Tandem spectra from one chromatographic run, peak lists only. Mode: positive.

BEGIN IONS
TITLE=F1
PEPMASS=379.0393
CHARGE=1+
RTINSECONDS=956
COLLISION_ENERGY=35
311.023 100
310.120 42
361.072 1
333.110 1
END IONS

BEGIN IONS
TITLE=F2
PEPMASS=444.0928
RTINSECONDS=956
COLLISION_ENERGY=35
314.985 100
251.058 58
380.061 42
426.139 8
369.059 4
425.258 4
211.146 2
282.233 1
402.105 1
END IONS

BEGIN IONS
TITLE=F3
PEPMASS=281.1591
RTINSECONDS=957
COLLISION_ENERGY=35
264.985 100
266.039 16
263.143 11
249.153 7
221.084 3
240.075 3
235.055 3
166.100 3
245.090 3
165.093 3
END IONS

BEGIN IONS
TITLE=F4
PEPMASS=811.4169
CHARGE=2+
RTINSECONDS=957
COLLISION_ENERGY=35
737.018 100
736.293 92
680.102 78
788.162 30
1164.585 27
666.052 23
722.638 21
1165.562 17
681.037 15
1065.527 12
END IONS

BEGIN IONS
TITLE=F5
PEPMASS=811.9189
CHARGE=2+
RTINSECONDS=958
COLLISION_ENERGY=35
736.780 100
680.307 50
737.426 35
1165.554 19
681.083 17
788.395 16
722.979 14
666.506 13
802.238 10
789.101 9
END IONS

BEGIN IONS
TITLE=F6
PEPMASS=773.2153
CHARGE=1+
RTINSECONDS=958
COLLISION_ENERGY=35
611.060 100
287.104 52
449.037 51
755.320 12
329.255 9
708.746 7
758.985 7
763.916 7
736.980 5
545.852 4
END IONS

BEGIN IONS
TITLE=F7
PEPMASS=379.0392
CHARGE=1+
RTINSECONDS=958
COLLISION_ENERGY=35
310.974 100
310.037 44
333.052 1
361.073 1
END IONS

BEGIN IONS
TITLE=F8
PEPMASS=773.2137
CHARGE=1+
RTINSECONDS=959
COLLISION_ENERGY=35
611.008 100
449.079 92
287.191 50
329.238 10
754.669 8
757.376 5
592.318 4
707.257 4
545.350 4
432.310 3
END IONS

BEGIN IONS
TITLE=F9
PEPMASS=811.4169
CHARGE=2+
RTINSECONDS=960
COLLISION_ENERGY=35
736.352 100
737.066 96
680.093 84
788.123 33
1164.554 31
722.576 22
1165.544 19
680.982 16
666.497 15
801.678 13
END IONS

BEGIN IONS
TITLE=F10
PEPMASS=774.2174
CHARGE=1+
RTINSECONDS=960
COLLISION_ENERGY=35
612.045 100
448.890 54
449.655 47
287.247 43
611.288 39
450.342 31
755.288 20
752.365 20
288.224 19
742.271 19
END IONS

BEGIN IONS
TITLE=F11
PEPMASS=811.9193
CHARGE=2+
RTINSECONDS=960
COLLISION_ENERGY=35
736.781 100
680.261 51
737.544 40
788.528 22
681.043 18
1165.561 18
666.345 16
722.828 13
793.694 10
802.225 10
END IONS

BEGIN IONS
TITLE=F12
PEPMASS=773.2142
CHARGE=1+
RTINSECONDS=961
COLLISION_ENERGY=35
449.111 100
611.102 64
287.040 34
430.912 11
757.603 9
593.266 8
329.165 5
550.418 5
755.130 5
473.063 4
END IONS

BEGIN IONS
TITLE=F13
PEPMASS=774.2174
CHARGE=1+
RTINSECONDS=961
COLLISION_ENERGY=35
611.858 100
450.105 78
287.336 77
594.198 59
448.873 47
761.451 40
611.052 37
574.362 36
288.120 31
330.201 27
END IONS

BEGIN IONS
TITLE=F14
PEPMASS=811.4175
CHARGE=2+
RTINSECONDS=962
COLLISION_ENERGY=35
736.626 100
680.089 43
788.155 16
737.558 16
1164.562 14
666.109 12
722.655 12
681.041 10
1165.539 10
793.674 9
END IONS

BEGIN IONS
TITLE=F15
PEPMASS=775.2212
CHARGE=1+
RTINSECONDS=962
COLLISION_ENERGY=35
750.459 100
701.877 85
715.449 64
451.323 58
758.636 54
449.012 48
645.397 44
525.512 36
757.153 31
710.930 29
END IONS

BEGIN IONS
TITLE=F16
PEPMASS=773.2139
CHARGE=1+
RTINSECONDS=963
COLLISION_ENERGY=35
448.975 100
611.030 94
287.112 59
431.122 14
574.810 10
329.151 9
755.198 9
652.869 7
740.144 6
595.120 5
END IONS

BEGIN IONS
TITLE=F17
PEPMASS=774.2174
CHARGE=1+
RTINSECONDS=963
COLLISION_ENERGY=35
449.059 100
612.026 96
287.157 81
450.190 78
610.828 41
288.034 23
431.085 22
750.727 17
700.124 15
691.287 13
END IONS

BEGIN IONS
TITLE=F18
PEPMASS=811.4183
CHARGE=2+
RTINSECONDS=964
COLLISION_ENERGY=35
736.602 100
680.082 42
737.488 22
788.183 18
1164.559 18
722.606 14
1165.589 11
680.998 10
666.113 9
801.704 6
END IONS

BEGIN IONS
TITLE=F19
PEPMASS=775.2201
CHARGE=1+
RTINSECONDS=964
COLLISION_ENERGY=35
757.613 100
759.704 63
721.222 54
701.913 49
752.467 47
451.272 46
748.219 32
287.230 31
638.558 30
520.746 28
END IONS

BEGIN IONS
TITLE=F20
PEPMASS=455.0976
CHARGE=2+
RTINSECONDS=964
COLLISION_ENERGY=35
436.439 100
292.210 63
437.233 63
293.365 55
410.706 52
432.460 35
439.874 31
528.546 28
574.150 28
274.351 27
END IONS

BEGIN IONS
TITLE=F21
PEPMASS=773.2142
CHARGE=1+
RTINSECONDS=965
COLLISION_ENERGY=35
611.019 100
449.098 88
287.128 51
490.969 11
610.380 10
473.025 9
593.248 8
377.189 5
641.108 4
608.302 3
END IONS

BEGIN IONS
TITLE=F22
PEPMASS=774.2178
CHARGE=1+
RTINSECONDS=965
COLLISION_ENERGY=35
610.917 100
449.009 81
287.087 73
450.098 42
612.090 41
288.123 24
593.010 9
756.408 8
692.575 7
432.263 6
END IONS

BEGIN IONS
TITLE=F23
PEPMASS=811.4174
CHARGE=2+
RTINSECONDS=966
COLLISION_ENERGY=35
736.608 100
680.088 53
737.454 22
788.036 17
1164.545 16
722.651 13
666.710 9
1065.492 8
1165.611 8
681.085 8
END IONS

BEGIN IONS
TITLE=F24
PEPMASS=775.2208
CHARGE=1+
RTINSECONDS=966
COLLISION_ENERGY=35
701.927 100
759.613 94
739.098 87
287.937 68
450.956 50
449.921 47
449.052 39
444.030 35
595.094 34
753.621 33
END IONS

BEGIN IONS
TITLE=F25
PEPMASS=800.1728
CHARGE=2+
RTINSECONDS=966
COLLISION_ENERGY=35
826.095 100
1149.837 70
449.152 60
1273.959 55
1274.799 38
287.078 35
782.392 31
1150.744 24
391.058 15
668.276 11
END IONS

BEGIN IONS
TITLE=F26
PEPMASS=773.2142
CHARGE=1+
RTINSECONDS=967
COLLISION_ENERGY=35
611.026 100
449.078 95
287.129 70
430.923 12
329.216 12
754.696 9
593.452 6
700.112 6
749.900 6
299.052 5
END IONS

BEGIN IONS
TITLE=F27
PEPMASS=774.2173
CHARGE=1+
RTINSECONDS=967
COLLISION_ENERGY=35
449.023 100
287.075 81
610.974 60
450.145 41
611.959 16
288.058 13
755.175 12
431.068 11
756.150 10
491.252 6
END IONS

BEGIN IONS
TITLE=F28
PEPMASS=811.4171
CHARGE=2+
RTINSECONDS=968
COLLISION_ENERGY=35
736.326 100
737.117 88
680.093 72
788.224 33
722.544 27
1164.491 25
666.086 19
1165.569 17
793.280 15
681.007 13
END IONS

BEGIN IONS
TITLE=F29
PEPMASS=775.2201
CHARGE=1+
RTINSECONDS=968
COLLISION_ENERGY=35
644.910 100
288.227 98
764.342 90
612.147 50
451.367 50
608.360 45
751.676 40
613.105 37
641.868 25
669.483 25
END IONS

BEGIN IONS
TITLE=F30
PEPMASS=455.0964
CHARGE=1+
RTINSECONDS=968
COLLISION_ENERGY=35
437.158 100
411.010 72
436.320 31
445.848 27
321.175 25
291.997 24
247.188 19
440.068 18
374.234 16
444.429 16
END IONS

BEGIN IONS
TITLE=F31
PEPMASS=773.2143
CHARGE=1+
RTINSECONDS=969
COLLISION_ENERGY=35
449.121 100
610.983 97
287.119 68
329.124 10
431.150 7
755.328 7
353.102 6
473.045 5
593.295 5
652.833 4
END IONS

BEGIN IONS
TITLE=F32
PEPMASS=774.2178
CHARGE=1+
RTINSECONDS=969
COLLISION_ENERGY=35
449.019 100
611.040 85
287.050 76
450.079 40
611.992 35
288.092 16
752.508 12
431.099 12
755.214 11
756.367 8
END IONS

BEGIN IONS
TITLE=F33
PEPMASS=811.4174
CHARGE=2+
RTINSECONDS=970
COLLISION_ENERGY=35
736.574 100
680.094 50
737.506 19
788.142 18
1164.540 16
666.051 11
1165.571 9
1065.486 8
723.091 8
793.211 8
END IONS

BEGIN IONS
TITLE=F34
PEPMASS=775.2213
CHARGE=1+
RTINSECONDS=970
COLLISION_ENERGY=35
753.579 100
612.926 73
656.986 59
450.106 52
284.153 49
757.282 47
591.240 47
491.390 38
682.256 36
746.220 28
END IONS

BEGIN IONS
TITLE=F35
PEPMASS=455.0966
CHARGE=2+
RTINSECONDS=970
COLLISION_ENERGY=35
436.148 100
437.158 99
321.141 74
409.074 71
275.288 50
293.164 43
427.059 40
439.926 40
518.387 39
438.896 38
END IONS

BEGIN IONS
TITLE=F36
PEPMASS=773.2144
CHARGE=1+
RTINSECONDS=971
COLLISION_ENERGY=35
449.125 100
611.019 93
287.114 82
329.230 19
595.026 15
491.308 12
755.083 12
593.233 9
431.047 8
575.262 7
END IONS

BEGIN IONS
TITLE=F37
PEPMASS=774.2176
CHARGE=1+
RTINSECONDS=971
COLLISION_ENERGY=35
448.916 100
612.027 96
737.618 69
752.914 54
611.194 46
450.124 45
754.843 43
288.305 42
756.206 39
287.135 38
END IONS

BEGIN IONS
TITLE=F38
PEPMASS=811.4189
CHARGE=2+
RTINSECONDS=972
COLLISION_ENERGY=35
736.606 100
680.523 30
679.805 28
737.516 20
788.148 19
1164.536 18
666.132 13
1165.556 11
723.208 10
722.376 9
END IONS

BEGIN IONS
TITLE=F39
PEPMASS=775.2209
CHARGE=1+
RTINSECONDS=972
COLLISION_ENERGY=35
702.131 100
764.134 94
449.064 87
612.942 66
581.305 41
289.032 40
678.021 35
288.216 30
747.421 29
612.187 26
END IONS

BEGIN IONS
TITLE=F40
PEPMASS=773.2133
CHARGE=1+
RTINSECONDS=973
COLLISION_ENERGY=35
448.942 100
611.017 97
287.136 59
754.371 27
610.407 13
329.249 12
693.335 12
581.080 12
431.076 10
728.460 7
END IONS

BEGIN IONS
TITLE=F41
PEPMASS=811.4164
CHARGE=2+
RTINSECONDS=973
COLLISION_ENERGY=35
736.656 100
680.438 32
679.811 24
788.194 22
737.567 19
666.020 15
1165.587 14
1164.536 13
723.087 11
722.385 8
END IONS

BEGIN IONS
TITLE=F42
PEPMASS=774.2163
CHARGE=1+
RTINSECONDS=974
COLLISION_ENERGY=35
612.084 100
449.003 89
288.176 84
449.905 69
257.009 43
611.044 39
287.190 38
672.864 35
759.905 35
642.289 28
END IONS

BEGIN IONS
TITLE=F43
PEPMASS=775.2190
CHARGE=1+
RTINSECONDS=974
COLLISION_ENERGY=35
701.692 100
733.950 80
734.808 67
681.069 53
419.263 38
643.724 34
576.165 34
738.333 29
612.929 24
559.864 23
END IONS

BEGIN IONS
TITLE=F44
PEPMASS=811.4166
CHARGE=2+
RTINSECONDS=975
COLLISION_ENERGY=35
736.591 100
680.081 52
737.442 18
1164.561 16
722.592 14
787.990 13
681.010 12
1165.633 11
788.757 10
793.136 9
END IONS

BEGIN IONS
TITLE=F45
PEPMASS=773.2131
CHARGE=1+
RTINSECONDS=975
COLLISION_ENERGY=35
610.750 100
449.070 88
755.000 50
286.981 37
611.388 34
619.117 20
545.011 16
491.010 16
740.772 15
650.890 15
END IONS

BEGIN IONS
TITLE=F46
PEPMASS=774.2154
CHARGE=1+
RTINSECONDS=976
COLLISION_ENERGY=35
763.459 100
530.288 81
765.533 76
753.255 72
756.317 69
641.245 59
448.824 47
742.235 47
450.288 46
612.124 40
END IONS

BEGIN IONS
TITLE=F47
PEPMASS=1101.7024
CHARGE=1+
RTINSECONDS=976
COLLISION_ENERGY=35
666.247 100
665.298 80
1084.591 52
647.379 29
1044.501 29
648.397 26
485.332 23
486.261 22
989.386 15
892.698 14
END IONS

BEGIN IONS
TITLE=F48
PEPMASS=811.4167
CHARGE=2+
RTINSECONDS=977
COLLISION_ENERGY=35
736.359 100
737.058 93
679.878 48
680.555 44
788.174 30
1164.510 26
666.086 20
722.663 19
1165.535 17
793.180 14
END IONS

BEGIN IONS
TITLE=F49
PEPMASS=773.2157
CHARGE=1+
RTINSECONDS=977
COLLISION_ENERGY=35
448.831 100
611.238 86
723.036 51
755.401 46
726.241 34
592.481 34
750.934 31
719.381 30
742.585 30
287.235 29
END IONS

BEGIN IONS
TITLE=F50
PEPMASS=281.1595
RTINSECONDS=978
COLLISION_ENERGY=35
265.099 100
266.143 18
263.182 13
248.991 10
235.069 6
166.217 4
245.134 4
208.966 3
237.018 3
273.025 2
END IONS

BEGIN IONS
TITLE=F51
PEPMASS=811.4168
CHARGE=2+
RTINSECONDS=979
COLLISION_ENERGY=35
737.083 100
736.278 82
680.070 78
1164.510 27
722.653 21
788.619 18
787.892 16
1165.539 15
680.982 15
666.630 13
END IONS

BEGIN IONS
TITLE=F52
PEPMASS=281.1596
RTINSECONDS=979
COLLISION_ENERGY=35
264.999 100
266.052 16
263.139 14
235.086 6
249.087 6
166.186 5
245.219 5
209.090 3
237.141 3
266.958 3
END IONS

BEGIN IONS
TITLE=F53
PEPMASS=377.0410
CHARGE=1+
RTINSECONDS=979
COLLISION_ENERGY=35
308.965 100
308.009 35
332.948 2
330.964 2
359.329 1
END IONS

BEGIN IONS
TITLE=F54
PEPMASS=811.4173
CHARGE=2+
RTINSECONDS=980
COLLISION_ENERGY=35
737.023 100
736.337 93
680.509 46
679.845 41
788.083 29
1164.550 27
722.614 23
1165.530 16
801.848 13
1065.487 13
END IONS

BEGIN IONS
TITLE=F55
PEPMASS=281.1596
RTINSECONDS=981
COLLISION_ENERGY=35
265.017 100
266.090 17
263.109 10
235.116 6
249.092 5
166.051 5
245.195 4
208.964 3
237.122 3
267.034 3
END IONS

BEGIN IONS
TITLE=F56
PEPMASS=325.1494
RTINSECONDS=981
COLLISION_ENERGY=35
268.204 100
269.275 38
212.107 3
308.909 3
279.023 3
307.154 2
213.139 1
282.136 1
234.961 1
315.954 1
END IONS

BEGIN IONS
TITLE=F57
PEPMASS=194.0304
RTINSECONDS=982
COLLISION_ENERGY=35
151.993 100
176.794 7
105.031 6
END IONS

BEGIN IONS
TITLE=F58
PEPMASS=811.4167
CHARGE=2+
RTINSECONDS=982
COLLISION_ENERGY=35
736.594 100
679.870 28
680.629 27
788.143 19
1164.594 18
737.560 17
666.055 13
1165.555 10
723.060 9
793.196 8
END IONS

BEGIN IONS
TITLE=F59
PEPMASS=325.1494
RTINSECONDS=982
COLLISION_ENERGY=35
268.215 100
269.273 37
279.070 4
212.180 4
309.127 4
307.072 2
235.121 1
281.024 1
282.110 1
END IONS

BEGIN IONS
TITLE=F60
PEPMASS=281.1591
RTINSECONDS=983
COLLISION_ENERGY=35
265.022 100
266.005 15
263.058 14
249.108 8
235.121 7
166.113 6
221.113 3
162.152 3
245.250 3
183.010 2
END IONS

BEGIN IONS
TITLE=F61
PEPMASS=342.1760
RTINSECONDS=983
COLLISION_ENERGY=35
324.677 100
163.109 89
117.140 25
274.067 17
296.036 13
323.667 12
268.070 10
180.166 5
166.178 4
326.013 3
END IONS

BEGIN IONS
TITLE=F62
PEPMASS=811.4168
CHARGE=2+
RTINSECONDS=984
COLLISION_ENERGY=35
736.569 100
680.104 49
737.481 20
788.069 17
1164.562 15
722.597 15
1165.538 12
681.016 12
666.117 11
1065.494 7
END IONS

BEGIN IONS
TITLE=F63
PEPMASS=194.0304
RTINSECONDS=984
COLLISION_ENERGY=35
152.014 100
176.859 7
105.112 7
153.013 1
END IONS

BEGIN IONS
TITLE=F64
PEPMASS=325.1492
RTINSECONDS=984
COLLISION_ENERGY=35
268.171 100
269.148 67
309.151 5
212.125 4
279.028 4
307.177 3
235.233 2
213.214 2
308.366 1
163.019 1
END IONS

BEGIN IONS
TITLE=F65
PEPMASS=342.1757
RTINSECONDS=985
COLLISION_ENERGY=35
324.718 100
162.995 85
117.053 26
274.044 13
296.084 13
268.135 9
180.183 6
325.982 5
236.038 3
260.888 3
END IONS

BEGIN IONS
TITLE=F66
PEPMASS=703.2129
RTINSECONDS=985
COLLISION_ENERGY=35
540.845 100
378.934 55
335.056 10
333.050 8
685.119 3
289.007 3
496.962 3
361.008 2
END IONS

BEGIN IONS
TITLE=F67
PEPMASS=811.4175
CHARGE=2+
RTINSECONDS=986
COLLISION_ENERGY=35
736.626 100
680.106 42
788.164 18
1164.555 16
737.555 14
722.586 13
666.099 12
681.000 10
1165.572 9
793.250 7
END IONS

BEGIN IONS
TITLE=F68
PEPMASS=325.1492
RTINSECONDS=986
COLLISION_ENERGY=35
268.203 100
269.272 44
309.075 4
212.063 4
279.134 3
306.894 2
235.115 1
282.195 1
280.990 1
END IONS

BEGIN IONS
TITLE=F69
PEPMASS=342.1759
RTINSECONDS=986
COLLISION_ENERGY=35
162.874 100
268.134 52
296.103 46
274.015 41
325.950 26
323.739 18
179.935 13
238.099 12
300.940 11
166.128 10
END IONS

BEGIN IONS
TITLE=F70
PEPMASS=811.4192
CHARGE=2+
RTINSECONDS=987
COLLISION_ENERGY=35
736.347 100
737.093 94
680.108 77
788.132 30
1164.553 28
722.709 23
666.129 18
1165.611 16
1065.502 12
793.209 12
END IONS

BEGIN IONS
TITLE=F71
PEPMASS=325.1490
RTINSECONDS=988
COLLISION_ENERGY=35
268.164 100
269.189 43
278.988 4
308.915 3
212.156 3
306.975 2
213.222 2
282.042 1
END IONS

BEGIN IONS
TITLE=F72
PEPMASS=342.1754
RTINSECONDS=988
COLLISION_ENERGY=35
162.934 100
117.025 27
274.009 14
323.375 8
295.965 7
180.107 6
268.117 4
301.036 2
326.968 2
326.043 2
END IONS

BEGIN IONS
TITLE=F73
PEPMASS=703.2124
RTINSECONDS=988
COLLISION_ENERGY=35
540.935 100
378.983 55
333.157 8
335.136 7
685.257 4
496.723 4
289.070 2
682.779 2
543.316 1
317.181 1
END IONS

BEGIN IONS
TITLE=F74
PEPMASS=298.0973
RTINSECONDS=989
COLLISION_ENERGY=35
136.052 100
163.125 6
145.082 3
97.052 1
END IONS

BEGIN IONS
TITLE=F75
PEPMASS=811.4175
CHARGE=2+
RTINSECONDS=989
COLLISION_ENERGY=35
736.571 100
680.138 43
788.163 19
737.362 19
1164.563 14
722.647 14
1165.542 12
681.018 12
666.594 10
1221.572 7
END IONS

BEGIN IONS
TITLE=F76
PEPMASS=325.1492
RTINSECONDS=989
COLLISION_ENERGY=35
268.166 100
269.146 45
309.011 4
278.885 4
212.147 4
307.105 2
282.023 1
213.130 1
280.985 1
235.166 1
END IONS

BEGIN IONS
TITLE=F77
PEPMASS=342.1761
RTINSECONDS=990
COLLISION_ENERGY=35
162.957 100
324.857 65
324.137 47
274.076 35
296.059 26
117.156 19
268.144 18
180.140 16
323.231 11
326.064 10
END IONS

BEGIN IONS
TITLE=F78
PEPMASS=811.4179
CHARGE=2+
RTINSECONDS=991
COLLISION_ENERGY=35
736.576 100
680.069 49
737.488 22
1164.550 18
788.175 18
666.094 12
1165.584 11
722.970 10
793.594 9
680.988 9
END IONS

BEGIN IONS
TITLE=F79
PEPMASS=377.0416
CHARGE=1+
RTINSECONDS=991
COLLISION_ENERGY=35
308.997 100
308.003 33
359.103 4
331.094 2
END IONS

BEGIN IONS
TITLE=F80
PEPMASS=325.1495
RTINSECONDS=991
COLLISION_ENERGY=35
268.118 100
269.233 40
278.915 3
308.940 3
212.115 3
307.009 1
281.066 1
316.974 1
308.064 1
282.144 1
END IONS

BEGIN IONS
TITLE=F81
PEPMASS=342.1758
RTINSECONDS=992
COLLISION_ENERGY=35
324.083 100
273.971 89
296.066 68
268.006 52
325.999 51
162.841 50
324.948 31
236.177 21
332.998 18
180.057 16
END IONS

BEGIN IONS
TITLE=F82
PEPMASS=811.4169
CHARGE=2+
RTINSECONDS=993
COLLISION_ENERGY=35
736.561 100
680.112 43
737.566 21
1164.554 15
681.030 12
666.081 12
788.568 12
1165.553 12
787.778 12
722.460 8
END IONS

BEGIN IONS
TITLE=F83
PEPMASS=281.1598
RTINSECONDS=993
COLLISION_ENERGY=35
264.985 100
263.129 64
245.157 32
266.043 17
249.116 7
166.105 4
237.151 3
234.986 3
240.130 3
272.826 3
END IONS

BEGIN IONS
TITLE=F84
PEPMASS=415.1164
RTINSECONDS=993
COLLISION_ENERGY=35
253.009 100
284.102 66
235.137 39
294.120 24
122.107 10
397.276 10
247.172 6
406.828 5
396.335 4
370.109 2
END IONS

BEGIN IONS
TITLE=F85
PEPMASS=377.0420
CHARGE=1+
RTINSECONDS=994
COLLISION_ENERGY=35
309.092 100
307.998 34
359.203 2
331.143 1
END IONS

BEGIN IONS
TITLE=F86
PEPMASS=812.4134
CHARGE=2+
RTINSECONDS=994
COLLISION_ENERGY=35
737.568 100
680.990 39
736.712 27
789.074 22
680.206 18
1166.539 14
1165.575 10
723.593 9
666.869 9
802.671 8
END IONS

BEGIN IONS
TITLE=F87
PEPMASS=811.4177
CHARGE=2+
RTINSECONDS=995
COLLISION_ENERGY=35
736.622 100
680.081 49
666.085 17
737.573 17
1164.499 16
722.641 15
788.580 13
787.815 11
681.049 10
1165.520 9
END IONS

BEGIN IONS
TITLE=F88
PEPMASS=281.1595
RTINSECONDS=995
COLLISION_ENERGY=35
263.150 100
265.038 96
245.263 42
266.059 14
249.025 7
237.036 6
166.115 5
240.087 4
165.123 4
272.302 4
END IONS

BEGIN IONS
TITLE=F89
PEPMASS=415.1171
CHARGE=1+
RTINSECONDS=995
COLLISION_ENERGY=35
253.111 100
284.141 78
235.096 34
294.237 18
122.069 10
396.861 7
247.048 6
276.045 3
379.041 2
300.197 2
END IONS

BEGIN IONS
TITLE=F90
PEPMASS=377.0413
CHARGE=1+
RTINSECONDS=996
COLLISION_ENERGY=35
309.036 100
308.021 40
359.132 3
361.129 2
331.176 1
END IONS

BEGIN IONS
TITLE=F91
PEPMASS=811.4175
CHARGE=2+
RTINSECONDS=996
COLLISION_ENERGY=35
736.620 100
680.051 45
788.131 20
737.564 18
1164.489 16
722.702 15
1165.606 10
666.516 8
665.778 7
793.324 7
END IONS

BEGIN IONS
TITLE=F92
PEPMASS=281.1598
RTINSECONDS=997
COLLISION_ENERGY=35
263.129 100
265.015 63
245.144 48
266.094 9
249.058 5
240.105 4
236.955 3
166.029 3
235.116 2
239.239 2
END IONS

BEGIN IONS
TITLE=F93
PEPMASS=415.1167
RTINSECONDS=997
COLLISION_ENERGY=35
253.006 100
284.057 60
235.066 30
294.069 22
122.033 9
397.257 8
247.060 7
396.230 4
231.041 4
300.176 3
END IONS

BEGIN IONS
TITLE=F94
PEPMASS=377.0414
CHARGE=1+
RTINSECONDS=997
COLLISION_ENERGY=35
308.946 100
308.031 47
359.242 2
331.125 1
END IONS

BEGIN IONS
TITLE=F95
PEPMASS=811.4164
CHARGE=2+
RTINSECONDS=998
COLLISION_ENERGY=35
736.607 100
680.072 51
788.144 17
1164.512 15
722.712 15
737.533 13
1165.555 10
681.028 9
793.111 9
665.877 8
END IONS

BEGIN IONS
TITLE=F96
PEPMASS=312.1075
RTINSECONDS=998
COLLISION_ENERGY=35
283.938 100
246.007 44
248.116 25
293.986 23
270.054 19
204.010 17
295.997 10
247.191 10
266.188 8
211.109 7
END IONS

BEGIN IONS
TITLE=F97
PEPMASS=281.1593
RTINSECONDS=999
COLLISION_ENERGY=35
263.160 100
265.033 53
245.185 48
266.140 9
235.129 3
248.941 3
239.998 3
236.993 2
267.028 2
271.823 2
END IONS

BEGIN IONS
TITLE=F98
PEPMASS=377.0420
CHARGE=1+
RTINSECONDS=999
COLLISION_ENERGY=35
308.973 100
308.009 33
END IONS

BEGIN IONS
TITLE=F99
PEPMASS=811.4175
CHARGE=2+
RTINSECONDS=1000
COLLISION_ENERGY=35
736.594 100
680.534 27
679.826 26
737.470 20
1164.520 16
666.083 13
722.641 12
787.871 10
1165.512 9
788.516 8
END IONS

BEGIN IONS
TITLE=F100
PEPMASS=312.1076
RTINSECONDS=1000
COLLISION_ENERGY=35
284.096 100
246.144 43
248.089 28
269.866 25
203.957 20
294.181 20
114.139 9
266.224 8
296.101 8
211.142 7
END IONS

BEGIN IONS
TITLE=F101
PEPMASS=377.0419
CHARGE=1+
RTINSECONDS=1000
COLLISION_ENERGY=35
308.949 100
307.980 32
END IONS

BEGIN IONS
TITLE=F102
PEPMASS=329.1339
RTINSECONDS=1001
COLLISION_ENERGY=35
311.167 100
252.996 70
283.203 59
319.727 51
285.963 32
251.050 29
247.936 28
203.153 25
175.121 22
284.971 21
END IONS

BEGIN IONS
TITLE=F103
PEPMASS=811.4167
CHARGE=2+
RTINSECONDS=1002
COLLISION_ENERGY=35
736.607 100
680.084 46
1164.533 18
788.100 15
722.665 14
737.533 13
1165.557 10
681.030 9
666.497 8
1065.454 7
END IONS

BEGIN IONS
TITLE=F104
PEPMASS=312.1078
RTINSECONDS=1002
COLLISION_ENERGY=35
283.977 100
246.022 45
293.941 35
248.165 23
269.943 21
203.939 12
296.065 11
114.078 9
247.306 8
266.153 7
END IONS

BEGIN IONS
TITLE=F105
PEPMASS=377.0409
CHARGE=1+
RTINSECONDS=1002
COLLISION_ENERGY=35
308.994 100
307.995 30
END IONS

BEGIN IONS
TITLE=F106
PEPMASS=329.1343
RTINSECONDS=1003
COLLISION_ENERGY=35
311.029 100
252.949 86
251.061 69
287.728 64
282.978 57
285.028 49
286.136 41
300.965 40
312.019 40
319.747 36
END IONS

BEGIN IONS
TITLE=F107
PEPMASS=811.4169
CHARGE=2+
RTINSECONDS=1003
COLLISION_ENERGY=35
736.605 100
680.101 50
737.513 18
788.143 17
1164.565 16
722.667 12
1165.572 10
681.058 8
793.594 8
666.535 8
END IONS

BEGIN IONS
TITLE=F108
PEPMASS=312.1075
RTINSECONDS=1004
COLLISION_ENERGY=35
284.049 100
245.980 46
294.102 45
269.911 30
204.090 20
248.045 19
296.092 12
114.126 10
267.016 9
265.975 9
END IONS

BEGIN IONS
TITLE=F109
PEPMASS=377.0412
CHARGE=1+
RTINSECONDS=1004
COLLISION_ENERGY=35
309.031 100
308.114 43
361.160 1
358.393 1
END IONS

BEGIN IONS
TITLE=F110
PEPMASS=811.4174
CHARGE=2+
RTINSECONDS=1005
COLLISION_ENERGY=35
736.301 100
737.005 92
680.073 80
788.096 31
1164.562 27
722.646 20
1165.527 16
681.023 15
666.569 12
1221.656 11
END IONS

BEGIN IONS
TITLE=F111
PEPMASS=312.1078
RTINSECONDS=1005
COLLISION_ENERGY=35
284.030 100
246.042 45
294.003 43
269.918 26
248.034 23
204.001 15
296.061 12
265.996 10
114.142 9
205.997 8
END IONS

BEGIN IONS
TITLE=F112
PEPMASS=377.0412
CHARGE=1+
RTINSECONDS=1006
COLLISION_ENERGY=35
308.987 100
308.003 29
END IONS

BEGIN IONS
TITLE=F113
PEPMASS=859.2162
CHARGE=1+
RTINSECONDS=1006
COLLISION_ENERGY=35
696.954 100
287.049 67
449.088 55
535.098 17
742.185 9
822.861 8
843.588 7
835.282 6
329.250 6
517.177 5
END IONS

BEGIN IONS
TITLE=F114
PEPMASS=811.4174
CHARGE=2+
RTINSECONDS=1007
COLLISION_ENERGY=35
736.588 100
680.494 27
679.803 26
737.523 23
1164.540 17
666.069 13
1165.529 13
787.847 12
788.605 11
1221.601 9
END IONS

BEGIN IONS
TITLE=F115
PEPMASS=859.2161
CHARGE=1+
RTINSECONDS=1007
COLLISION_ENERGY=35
697.005 100
287.045 50
449.074 38
534.985 14
798.616 8
696.209 5
793.291 4
728.559 3
431.144 3
611.006 3
END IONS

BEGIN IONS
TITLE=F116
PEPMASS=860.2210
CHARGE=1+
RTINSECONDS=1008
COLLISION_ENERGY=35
698.058 100
287.084 29
697.282 29
288.184 29
450.054 28
449.101 25
330.375 14
535.960 11
841.669 9
842.438 7
END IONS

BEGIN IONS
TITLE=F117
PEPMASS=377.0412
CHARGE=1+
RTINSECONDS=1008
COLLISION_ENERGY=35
309.003 100
307.910 34
359.125 3
361.135 2
END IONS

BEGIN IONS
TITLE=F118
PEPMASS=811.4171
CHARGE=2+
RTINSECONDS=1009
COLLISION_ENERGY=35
736.374 100
737.050 90
680.535 49
679.883 44
1164.596 23
666.074 20
722.665 20
787.866 19
788.592 19
1165.600 17
END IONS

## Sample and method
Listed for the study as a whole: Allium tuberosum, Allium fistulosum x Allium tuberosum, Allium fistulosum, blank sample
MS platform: LTQ-FT (Thermo Fisher Scientific)
This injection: cultivar: Kinumidori; tissue: leaf; organism: Allium tuberosum
Dataset: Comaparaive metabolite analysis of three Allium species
